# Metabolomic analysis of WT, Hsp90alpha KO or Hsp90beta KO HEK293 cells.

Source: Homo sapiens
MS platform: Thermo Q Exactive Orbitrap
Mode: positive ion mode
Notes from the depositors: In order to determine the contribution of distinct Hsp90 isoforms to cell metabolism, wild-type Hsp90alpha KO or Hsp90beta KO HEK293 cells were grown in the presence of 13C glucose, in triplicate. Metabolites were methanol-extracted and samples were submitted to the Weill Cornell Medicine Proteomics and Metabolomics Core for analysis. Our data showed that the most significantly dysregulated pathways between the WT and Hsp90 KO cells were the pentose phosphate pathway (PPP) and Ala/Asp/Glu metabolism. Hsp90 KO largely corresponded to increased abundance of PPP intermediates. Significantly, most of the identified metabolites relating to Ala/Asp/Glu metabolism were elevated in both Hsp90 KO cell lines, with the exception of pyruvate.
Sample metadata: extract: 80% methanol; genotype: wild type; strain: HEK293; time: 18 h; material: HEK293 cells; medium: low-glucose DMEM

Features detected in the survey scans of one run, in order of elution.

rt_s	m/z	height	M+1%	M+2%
570	167.081	4.6e4	-	-
570	213.054	3.7e4	-	-
572	411.161	2.0e5	-	-
572	344.168	4.0e4	-	-
572	370.103	2.7e4	-	-
573	307.110	2.9e5	-	-
573	542.231	2.4e5	-	-
573	253.061	1.0e5	-	-
573	673.299	9.0e4	-	-
573	125.090	8.5e4	-	-
573	496.216	8.0e4	-	-
573	416.128	7.6e4	-	-
573	605.225	7.0e4	-	-
573	139.087	6.0e4	-	-
573	111.092	5.0e4	-	-
574	72.055	1.6e5	-	-
574	438.179	1.5e5	-	-
574	406.179	1.0e5	-	-
574	432.162	9.9e4	-	-
575	261.120	3.4e5	-	-
575	715.079	1.8e5	-	-
575	520.249	1.2e5	-	-
575	612.801	1.1e5	-	-
575	101.609	7.8e4	-	-
575	177.425	7.5e4	-	-
575	236.113	7.1e4	-	-
575	132.032	7.0e4	-	-
575	78.488	6.7e4	-	-
575	193.143	6.7e4	-	-
575	78.307	5.7e4	-	-
576	651.317	1.6e5	-	-
576	548.270	1.3e5	-	-
576	202.180	1.2e5	-	-
576	874.938	1.2e5	-	-
576	174.922	8.5e4	-	-
576	138.091	8.3e4	-	-
576	103.241	7.9e4	-	-
576	609.793	7.7e4	-	-
576	80.774	4.8e4	-	-
578	743.870	1.4e5	-	-
578	715.132	1.4e5	-	-
578	563.231	1.2e5	-	-
578	128.143	7.3e4	-	-
578	104.634	4.3e4	-	-
578	78.949	3.7e4	-	-
578	694.305	3.6e4	-	-
578	105.344	3.5e4	-	-
578	77.404	3.2e4	-	-
578	100.937	3.0e4	-	-
578	78.033	2.7e4	-	-
579	72.055	2.0e5	-	-
579	863.948	1.8e5	91	-
579	249.156	1.7e5	-	-
579	852.957	1.5e5	-	-
579	732.878	1.5e5	67	-
579	473.188	1.5e5	-	-
579	918.491	1.4e5	-	-
579	131.084	1.4e5	-	-
579	798.413	1.3e5	86	-
579	271.071	1.2e5	-	-
579	809.905	1.1e5	147	-
579	137.071	1.0e5	-	-
579	780.948	1.0e5	-	-
579	267.412	7.9e4	-	-
579	715.206	7.7e4	-	-
579	391.003	7.6e4	-	-
579	929.483	5.0e4	-	-
579	79.409	4.9e4	-	-
579	98.073	4.5e4	-	-
580	675.325	1.3e5	-	-
580	613.301	8.0e4	-	-
580	80.776	6.8e4	-	-
581	715.172	2.5e5	-	-
581	177.075	1.5e5	-	-
581	940.473	1.2e5	-	-
581	744.371	8.1e4	-	-
581	213.142	4.6e4	-	-
581	104.284	3.7e4	-	-
582	79.178	2.6e5	-	-
582	87.079	2.2e5	-	-
582	420.151	1.6e5	-	-
582	406.184	1.4e5	-	-
582	131.870	1.2e5	-	-
582	522.274	1.2e5	-	-
582	190.130	1.1e5	-	-
582	80.778	8.1e4	-	-
582	94.833	4.3e4	-	-
582	364.116	4.2e4	-	-
582	172.661	4.1e4	-	-
584	715.109	2.0e5	-	-
584	574.453	5.9e4	-	-
584	286.124	4.3e4	-	-
584	388.491	3.6e4	-	-
585	120.061	3.0e5	-	-
585	132.094	2.4e5	-	-
585	72.055	2.3e5	-	-
585	406.195	1.2e5	-	-
585	426.168	1.0e5	-	-
585	408.139	8.2e4	-	-
586	103.058	2.2e5	-	-
586	715.148	2.1e5	-	-
586	133.061	2.0e5	-	-
586	295.098	1.7e5	-	-
586	462.179	1.7e5	-	-
586	143.081	1.2e5	-	-
586	406.173	1.1e5	-	-
586	320.218	4.8e4	-	-
587	350.154	3.4e5	-	-
587	343.164	3.4e5	-	-
587	120.069	3.3e5	-	-
587	126.055	2.3e5	-	-
587	134.077	2.2e5	-	-
587	168.077	1.6e5	-	-
587	130.063	1.1e5	-	-
587	120.056	9.5e4	-	-
587	430.121	8.2e4	-	-
587	100.483	5.1e4	-	-
587	217.129	5.0e4	-	-
587	218.034	4.5e4	-	-
587	212.185	4.4e4	-	-
587	155.056	4.3e4	-	-
588	318.097	2.5e5	-	-
588	113.215	2.1e5	-	-
588	309.128	1.6e5	-	-
588	344.133	1.4e5	-	-
588	331.110	1.1e5	-	-
588	381.153	9.3e4	-	-
588	173.030	9.1e4	-	-
588	259.060	8.4e4	-	-
588	170.096	8.4e4	-	-
588	112.050	5.6e4	-	-
588	382.139	3.8e4	-	-
588	236.074	2.6e4	-	-
590	230.045	2.6e5	-	-
590	284.135	1.7e5	-	-
590	326.237	1.6e5	-	-
590	305.069	1.6e5	-	-
590	214.067	1.5e5	-	-
590	274.071	1.3e5	-	-
590	287.028	1.2e5	-	-
590	140.739	9.2e4	-	-
590	109.621	8.4e4	-	-
590	91.052	4.9e4	-	-
590	440.092	4.4e4	-	-
590	341.080	4.2e4	-	-
590	229.227	4.1e4	-	-
590	463.153	3.9e4	-	-
590	70.065	3.5e4	-	-
591	132.088	2.8e5	-	-
591	372.135	2.4e5	-	-
591	132.061	2.0e5	-	-
591	174.063	1.6e5	-	-
591	103.633	1.5e5	-	-
591	82.052	1.4e5	-	-
591	204.098	1.3e5	-	-
591	142.948	1.2e5	-	-
591	299.052	1.1e5	-	-
591	117.102	7.3e4	-	-
591	162.210	7.2e4	-	-
591	337.092	4.3e4	-	-
591	187.265	4.0e4	-	-
592	380.151	3.5e5	-	-
592	131.082	3.0e5	-	-
592	124.189	1.7e5	-	-
592	262.128	1.6e5	-	-
592	194.033	1.5e5	-	-
592	272.017	1.5e5	-	-
592	367.065	1.2e5	-	-
592	116.143	1.1e5	-	-
592	98.123	8.6e4	-	-
592	402.133	8.5e4	-	-
592	331.054	7.2e4	-	-
592	155.081	6.9e4	-	-
592	261.093	6.6e4	-	-
592	462.124	3.7e4	-	-
593	234.077	2.8e5	-	-
593	311.146	1.3e5	-	-
593	132.062	1.3e5	-	-
593	226.080	1.3e5	-	-
593	333.128	1.0e5	-	-
593	123.100	9.8e4	-	-
593	139.050	8.3e4	-	-
593	285.059	6.9e4	-	-
593	536.165	5.5e4	-	-
593	240.084	5.5e4	-	-
593	508.103	5.0e4	-	-
593	910.216	3.7e4	-	-
594	366.116	2.9e5	21	-
594	251.054	9.5e4	-	-
594	156.066	9.1e4	-	-
594	137.071	8.6e4	-	-
594	211.098	7.1e4	-	-
594	156.055	6.8e4	-	-
594	120.056	6.7e4	-	-
594	164.091	6.6e4	-	-
594	149.071	6.1e4	-	-
594	295.030	5.7e4	-	-
594	95.218	3.2e4	-	-
594	115.050	2.8e4	-	-
596	267.032	2.7e5	-	-
596	175.119	7.7e4	-	-
596	263.010	6.2e4	-	-
596	90.357	6.2e4	-	-
596	168.123	5.6e4	-	-
596	97.040	5.4e4	-	-
596	185.092	5.2e4	-	-
596	137.046	4.7e4	-	-
597	356.108	1.6e5	-	-
597	153.991	1.4e5	-	-
597	102.091	1.3e5	-	-
597	321.016	7.7e4	-	-
597	125.090	6.8e4	-	-
597	246.145	6.6e4	-	-
597	537.072	5.7e4	-	-
597	230.027	5.7e4	-	-
597	333.086	5.6e4	-	-
597	366.013	5.6e4	-	-
597	99.055	5.2e4	-	-
597	275.059	5.2e4	-	-
597	526.158	4.9e4	-	-
597	111.092	4.5e4	-	-
597	98.060	4.3e4	-	-
598	334.126	1.8e5	-	-
598	169.986	1.7e5	-	-
598	130.086	1.4e5	-	-
598	304.100	1.1e5	-	-
598	173.021	1.1e5	-	-
598	366.070	8.8e4	-	-
598	253.077	8.6e4	-	-
598	328.106	7.9e4	-	-
598	186.058	7.9e4	-	-
598	377.202	7.5e4	-	-
598	440.142	7.4e4	-	-
598	515.089	7.3e4	-	-
598	633.137	6.8e4	-	-
598	350.088	6.6e4	-	-
598	298.020	6.5e4	-	-
598	382.008	5.8e4	-	-
598	167.081	5.3e4	-	-
598	126.128	5.1e4	-	-
598	191.128	4.2e4	-	-
598	102.124	4.1e4	-	-
598	223.058	3.4e4	-	-
599	138.066	1.2e5	-	-
599	163.071	1.2e5	-	-
599	257.023	8.1e4	-	-
599	576.192	7.9e4	-	-
599	75.100	7.5e4	-	-
599	366.043	7.5e4	-	-
599	611.155	6.8e4	-	-
599	140.011	6.2e4	-	-
599	360.062	5.9e4	-	-
599	416.036	5.9e4	-	-
599	193.064	5.4e4	-	-
599	204.123	5.1e4	-	-
599	572.195	4.7e4	-	-
599	274.013	4.7e4	-	-
599	186.185	4.5e4	-	-
599	246.181	4.0e4	-	-
599	156.102	3.9e4	-	-
599	496.107	3.9e4	-	-
600	196.064	1.7e5	-	-
600	310.120	1.6e5	-	-
600	244.165	1.1e5	-	-
600	512.101	1.0e5	-	-
600	250.068	8.9e4	-	-
600	230.186	8.0e4	-	-
600	141.066	7.0e4	-	-
600	398.003	5.7e4	-	-
600	490.090	5.4e4	-	-
600	132.037	4.8e4	-	-
600	280.139	4.2e4	-	-
600	219.046	3.6e4	-	-
600	127.050	3.5e4	-	-
600	154.086	3.5e4	-	-
602	381.079	2.2e5	-	-
602	469.075	1.6e5	-	-
602	382.038	1.4e5	-	-
602	166.097	1.3e5	-	-
602	304.161	1.3e5	-	-
602	707.220	8.5e4	-	-
602	151.054	8.4e4	-	-
602	111.026	8.4e4	-	-
602	171.095	8.3e4	-	-
602	144.138	6.5e4	-	-
602	286.159	5.9e4	-	-
602	247.075	5.4e4	-	-
602	128.082	5.3e4	-	-
602	195.123	5.2e4	-	-
602	136.112	4.9e4	-	-
602	220.093	4.4e4	-	-
602	304.248	4.0e4	-	-
602	142.086	3.9e4	-	-
602	251.185	3.7e4	-	-
602	158.117	3.5e4	-	-
602	104.992	3.4e4	-	-
603	245.080	3.4e5	-	-
603	577.157	3.0e5	28	-
603	447.121	1.3e5	-	-
603	189.123	9.2e4	-	-
603	237.037	9.1e4	-	-
603	118.123	7.3e4	-	-
603	832.236	6.2e4	-	-
603	176.037	5.8e4	-	-
603	811.190	5.6e4	-	-
603	189.030	5.5e4	-	-
603	144.065	5.4e4	-	-
603	111.024	5.3e4	-	-
603	919.271	5.2e4	-	-
603	724.153	5.1e4	-	-
603	957.249	4.7e4	-	-
603	420.259	4.3e4	-	-
603	247.166	4.2e4	-	-
603	153.066	4.1e4	-	-
603	664.221	4.1e4	-	-
603	142.134	4.1e4	-	-
603	152.082	3.9e4	-	-
603	113.107	3.4e4	-	-
604	702.171	2.4e5	25	-
604	615.134	1.1e5	-	-
604	360.055	9.2e4	-	-
604	587.196	9.1e4	-	-
604	757.081	7.6e4	-	-
604	138.091	6.1e4	-	-
604	594.089	6.0e4	-	-
604	152.070	5.7e4	-	-
604	507.052	5.3e4	-	-
604	487.066	5.3e4	-	-
604	631.099	5.3e4	-	-
604	213.142	5.1e4	-	-
604	173.092	4.9e4	-	-
604	164.143	4.8e4	-	-
604	151.087	4.3e4	-	-
604	150.055	4.2e4	-	-
604	331.002	3.9e4	-	-
604	132.094	3.8e4	-	-
604	199.169	3.7e4	-	-
605	827.186	2.6e5	27	25
605	610.085	2.2e5	-	-
605	865.162	9.0e4	-	-
605	837.225	8.1e4	-	-
605	273.018	6.6e4	-	-
605	158.096	5.5e4	-	-
605	146.081	5.4e4	-	-
605	990.177	5.2e4	-	-
605	393.126	4.8e4	-	-
606	735.099	1.6e5	-	-
606	468.138	1.5e5	-	-
606	952.200	1.4e5	-	-
606	170.092	1.3e5	-	-
606	96.044	1.3e5	-	-
606	158.037	8.1e4	-	-
606	697.150	8.1e4	-	-
606	860.113	7.0e4	-	-
606	236.113	6.4e4	-	-
606	214.090	6.0e4	-	-
608	126.018	3.2e5	-	-
608	264.107	2.9e5	-	-
608	593.152	2.5e5	-	-
608	117.066	2.4e5	-	-
608	103.086	1.9e5	-	-
608	495.109	1.7e5	-	-
608	288.074	1.7e5	-	-
608	485.164	1.4e5	-	-
608	272.091	1.3e5	-	-
608	864.234	1.3e5	-	-
608	772.148	1.2e5	-	-
608	195.097	1.1e5	-	-
608	222.107	1.1e5	-	-
608	172.097	1.1e5	-	-
608	207.097	1.0e5	-	-
608	252.117	1.0e5	-	-
608	239.139	8.9e4	-	-
608	190.107	7.8e4	-	-
608	718.166	5.7e4	-	-
608	246.097	4.6e4	-	-
608	329.159	3.9e4	-	-
609	489.192	3.2e5	-	-
609	647.134	1.8e5	-	-
609	860.208	1.6e5	-	-
609	190.118	1.5e5	-	-
609	247.128	1.1e5	-	-
610	343.123	3.5e5	-	-
610	147.092	2.8e5	-	-
610	518.092	2.7e5	-	-
610	240.117	1.9e5	-	-
610	108.011	1.9e5	-	-
610	204.087	1.8e5	-	-
610	145.044	1.6e5	-	-
610	234.097	1.6e5	-	-
610	628.076	1.3e5	-	-
610	342.139	1.2e5	-	-
610	234.079	1.1e5	-	-
610	739.220	1.1e5	-	-
610	614.206	1.0e5	-	-
610	465.098	1.0e5	-	-
610	876.107	6.1e4	-	-
611	127.019	3.0e5	-	-
611	751.095	2.9e5	-	-
611	289.091	2.9e5	-	-
